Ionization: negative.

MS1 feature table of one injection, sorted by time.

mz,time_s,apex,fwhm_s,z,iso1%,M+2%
881.112,1883,3.5e4,19,-,-,-
924.229,1883,3.5e4,10,2,88,-
683.186,1883,3.1e4,19,1,30,-
707.147,1884,4.1e5,19,1,33,8
629.130,1884,1.8e5,17,1,32,29
769.118,1884,3.1e4,19,1,36,-
1284.594,1902,2.9e4,12,1,62,25
623.163,1906,7.6e4,13,1,29,5
669.170,1906,3.3e4,13,1,31,8
429.131,1906,3.3e4,12,1,21,-
515.120,1908,8.8e4,17,1,28,5
415.198,1912,3.1e4,18,1,19,-
683.185,1915,5.0e4,14,1,32,7
673.274,1917,4.7e4,14,1,34,7
595.169,1928,4.5e4,19,1,26,7
1150.537,1928,3.4e4,13,1,60,-
947.249,1930,4.2e5,14,1,46,15
1094.545,1932,9.2e4,12,1,54,20
1182.561,1940,3.0e4,12,1,54,21
693.279,1944,5.6e4,12,1,38,9
328.119,1946,8.2e4,24,1,22,2
374.125,1946,3.8e4,22,1,23,-
1120.522,1953,1.1e5,12,1,57,20
1166.529,1955,5.2e4,16,1,60,-
505.136,1959,8.1e4,18,1,25,5
283.061,1966,4.2e4,14,1,15,-
1096.556,1968,3.0e5,8,1,56,20
1164.547,1968,5.1e4,9,1,58,-
579.173,1969,1.9e5,15,1,31,5
949.468,1969,7.4e4,14,1,50,16
625.179,1971,4.4e4,14,1,35,6
1152.544,1975,2.4e6,9,1,58,22
1220.537,1975,3.2e5,11,1,60,21
565.157,1975,2.2e5,17,1,26,6
576.275,1975,1.1e5,9,2,58,-
1326.515,1975,1.1e5,12,1,67,82
611.163,1975,9.2e4,15,1,28,7
1142.516,1975,7.6e4,12,1,62,60
384.188,1975,5.0e4,9,3,55,-
1288.525,1975,3.2e4,11,1,73,27
679.151,1975,3.1e4,17,1,32,-
1106.541,1977,4.3e4,12,1,58,20
1298.608,1980,8.5e4,11,1,62,24
965.297,1990,1.8e5,14,1,47,15
535.111,1992,3.7e4,15,1,26,-
917.238,2002,2.8e5,13,1,45,15
1166.524,2011,6.7e5,13,1,60,23
1234.516,2011,7.7e4,10,1,61,22
1120.520,2011,4.3e4,11,1,64,20
583.265,2011,3.2e4,11,2,59,-
447.094,2012,4.1e4,14,1,27,-
479.120,2017,2.8e5,22,1,24,4
431.099,2017,1.0e5,12,1,21,-
433.114,2018,4.2e5,24,1,23,3
271.061,2018,1.2e5,22,1,17,-
547.108,2018,1.1e5,22,1,22,6
653.085,2018,1.1e5,24,1,31,61
867.238,2018,5.0e4,15,1,42,13
887.227,2020,4.2e5,12,1,44,13
933.234,2020,4.8e4,12,1,44,14
782.226,2020,3.5e4,24,-,-,-
1001.222,2020,2.9e4,14,1,44,13
949.466,2021,8.8e5,11,1,50,16
1017.457,2021,9.2e4,11,1,51,14
474.735,2023,4.1e4,11,2,44,-
449.110,2038,5.2e4,40,1,21,-
931.253,2048,3.1e5,14,1,47,15
463.125,2054,1.2e5,20,1,22,3
509.131,2054,7.4e4,20,1,25,5
683.095,2056,3.0e4,20,1,27,64
733.322,2056,2.9e4,18,2,70,-
718.316,2058,3.1e4,10,2,59,-
1391.632,2060,6.2e4,12,1,61,25
404.081,2066,5.8e4,16,1,21,5
283.061,2066,4.5e4,14,1,17,-
1180.577,2080,6.6e4,12,1,63,24
717.308,2082,1.5e5,12,2,69,-
1457.611,2082,6.7e4,12,1,68,64
1389.613,2084,2.8e5,12,1,69,60
929.367,2084,5.6e4,11,2,94,-
911.367,2084,3.7e4,11,2,89,-
1343.600,2084,3.6e4,13,1,56,-
1211.570,2085,9.5e4,13,1,53,-
1257.577,2085,5.1e4,9,1,72,-
1345.621,2087,3.2e4,32,1,65,30
930.876,2091,3.3e4,18,2,60,-
433.114,2093,2.8e5,16,1,22,3
479.120,2093,1.1e5,16,1,23,4
949.300,2093,7.3e4,14,1,48,14
501.102,2093,3.5e4,16,1,24,-
653.084,2093,3.1e4,18,1,30,65
515.119,2094,5.6e5,17,1,27,5
353.088,2094,6.2e4,17,1,21,-
583.108,2094,3.9e4,16,1,29,-
537.102,2094,3.9e4,17,1,29,-
463.125,2096,2.9e4,16,1,21,-
907.291,2115,4.8e4,14,1,41,12
681.169,2117,7.9e4,18,1,34,8
901.244,2119,1.3e5,14,1,46,14
1094.544,2121,5.1e4,14,1,59,22
348.103,2131,3.4e4,171,1,18,-
933.474,2131,3.3e4,12,1,42,14
871.233,2135,1.7e5,16,1,44,13
449.110,2140,5.1e4,18,1,21,3
921.270,2144,2.0e5,16,1,49,15
811.233,2153,4.1e4,14,1,39,11
1097.543,2178,4.3e4,19,1,55,19
732.315,2181,3.4e4,12,2,66,-
1240.603,2194,3.0e4,13,1,63,22
845.217,2196,2.9e5,14,1,44,12
1088.496,2199,3.9e4,11,1,58,20
1076.530,2204,6.7e5,12,1,56,21
1144.521,2204,9.5e4,10,1,56,19
1250.499,2204,3.9e4,12,1,61,78
538.267,2204,2.9e4,10,2,52,-
1257.582,2206,4.1e4,12,1,68,65
433.114,2209,5.6e5,19,1,22,3
479.120,2209,4.9e5,19,1,23,4
547.108,2209,1.4e5,21,1,24,5
653.085,2209,1.4e5,19,1,32,66
501.102,2209,4.5e4,19,1,25,-
867.238,2211,8.1e4,12,1,43,16
271.061,2211,6.6e4,19,1,14,-
782.226,2211,4.6e4,19,1,38,9
1136.550,2214,6.0e5,13,1,61,22
1204.542,2215,9.7e4,11,1,60,23
1310.520,2215,3.1e4,11,1,65,79
568.278,2215,2.9e4,11,2,52,-
218.962,2221,3.3e4,377,-,-,-
1145.692,2227,4.5e4,170,1,73,28
1108.557,2229,2.2e5,12,1,59,21
1176.548,2229,5.2e4,12,1,55,19
677.284,2235,1.9e5,14,1,38,8
693.280,2235,3.2e4,24,1,36,8
519.115,2250,1.2e5,22,1,27,4
475.125,2252,6.8e4,22,1,24,4
953.239,2252,5.4e4,12,1,51,15
905.274,2253,5.7e4,12,1,42,13
271.061,2255,1.1e5,15,1,16,-
216.558,2255,4.2e4,15,2,23,-
433.114,2257,9.3e5,15,1,22,3
479.120,2257,4.5e5,15,1,23,3
867.238,2257,2.1e5,12,1,43,13
653.084,2257,1.3e5,17,1,31,59
547.108,2257,1.2e5,17,1,23,-
501.102,2257,8.1e4,14,1,25,-
782.226,2257,5.8e4,18,1,44,-
1136.510,2262,3.2e4,6,1,64,67
1068.519,2263,2.7e5,15,1,61,-
1466.654,2263,8.4e4,9,1,89,45
1162.512,2263,3.4e4,18,1,53,-
1078.546,2264,1.2e7,14,1,55,20
539.276,2264,5.8e5,14,2,53,-
1032.542,2264,3.6e5,12,1,53,21
359.521,2264,2.9e5,14,3,49,-
1114.469,2264,7.6e4,17,-,-,-
1113.473,2264,4.0e4,17,-,-,-
1079.688,2264,2.9e4,11,1,26,-
1255.518,2266,2.4e5,15,-,-,-
1381.658,2266,4.5e4,15,1,70,35
1078.633,2267,4.8e4,15,-,-,-
1146.537,2268,8.7e5,18,1,58,22
1252.517,2268,4.4e5,15,1,65,88
1070.518,2268,1.2e5,14,1,42,-
1079.483,2268,1.2e5,12,-,-,-
1122.576,2268,8.0e4,15,1,59,15
1136.551,2268,4.4e4,8,-,-,-
1095.538,2268,3.6e4,17,-,-,-
1078.438,2268,3.5e4,14,-,-,-
573.273,2268,3.3e4,18,2,52,-
1256.517,2270,1.1e5,15,1,43,-
1112.470,2270,7.7e4,17,-,-,-
1115.473,2270,4.7e4,17,-,-,-
1214.526,2271,6.4e4,20,1,61,23
1320.506,2271,3.0e4,11,1,68,79
1208.509,2272,7.4e4,18,1,56,23
445.079,2274,3.6e4,15,1,21,-
1136.512,2274,3.4e4,9,-,-,-
493.230,2278,4.1e4,12,1,24,-
1150.533,2284,4.7e4,19,1,60,20
218.962,2284,3.2e4,447,-,-,-
1354.511,2292,4.4e4,11,1,73,84
1180.539,2294,8.0e5,13,1,58,23
1248.534,2294,1.2e5,9,1,62,21
590.272,2294,4.0e4,9,2,54,-
1170.513,2294,3.2e4,13,1,55,46
825.247,2301,1.1e6,15,1,39,12
939.244,2301,8.1e4,13,1,42,14
412.625,2301,4.8e4,15,2,39,-
861.227,2301,3.0e4,15,1,42,33
893.238,2301,2.9e4,13,1,45,14
987.320,2307,4.1e4,15,1,51,18
829.222,2326,1.1e5,17,1,42,11
611.142,2355,3.0e4,21,1,33,-
449.110,2406,6.3e4,18,1,21,3
1092.565,2414,6.3e4,12,1,60,19
519.115,2428,9.0e4,21,1,25,5
809.253,2430,3.9e5,16,1,39,12
1094.545,2554,3.1e4,13,1,50,19
745.141,2563,3.6e4,23,1,41,11
